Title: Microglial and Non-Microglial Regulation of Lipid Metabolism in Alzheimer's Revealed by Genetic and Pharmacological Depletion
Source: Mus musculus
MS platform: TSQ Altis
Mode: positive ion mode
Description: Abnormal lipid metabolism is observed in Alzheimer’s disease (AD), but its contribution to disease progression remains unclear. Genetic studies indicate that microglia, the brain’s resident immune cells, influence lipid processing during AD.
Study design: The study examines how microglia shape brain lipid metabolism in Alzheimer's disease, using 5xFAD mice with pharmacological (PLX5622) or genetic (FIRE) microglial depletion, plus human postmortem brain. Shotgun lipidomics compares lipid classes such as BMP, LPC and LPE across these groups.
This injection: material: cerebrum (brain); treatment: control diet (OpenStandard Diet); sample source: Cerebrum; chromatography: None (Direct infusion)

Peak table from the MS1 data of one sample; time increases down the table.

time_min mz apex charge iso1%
0.33 939.9 7.0e5 1 31
0.33 649.8 2.4e5 - -
0.33 954.8 2.0e5 - -
0.35 990.9 3.2e5 - -
0.35 647.8 2.9e5 - -
0.35 981.8 2.4e5 - -
0.35 672.3 2.4e5 - -
0.37 555.2 3.8e5 - -
0.37 863.3 1.8e5 - -
0.37 987.7 1.8e5 - -
0.38 930.8 2.3e5 - -
0.38 652.2 2.1e5 - -
0.38 953.3 2.0e5 - -
0.38 902.1 1.5e5 - -
0.40 607.1 2.8e5 - -
0.40 884.2 2.6e5 - -
0.40 662.6 2.1e5 - -
0.40 883.5 2.1e5 - -
0.40 957.1 2.0e5 - -
0.40 862.0 1.9e5 - -
0.40 946.4 1.8e5 1 76
0.42 556.6 3.9e5 - -
0.42 916.9 3.4e5 1 43
0.42 964.8 2.3e5 - -
0.42 919.0 2.1e5 1 90
0.42 677.2 1.9e5 - -
0.42 951.3 1.7e5 - -
0.42 684.9 1.6e5 - -
0.43 777.9 4.7e5 - -
0.43 748.5 4.5e5 - -
0.43 665.4 3.1e5 - -
0.43 872.6 3.0e5 - -
0.43 871.1 2.3e5 - -
0.43 657.9 2.2e5 - -
0.43 919.5 2.1e5 - -
0.43 998.4 2.1e5 - -
0.43 927.1 1.9e5 - -
0.43 917.4 1.8e5 1 84
0.45 674.1 7.5e5 - -
0.45 705.6 2.8e5 - -
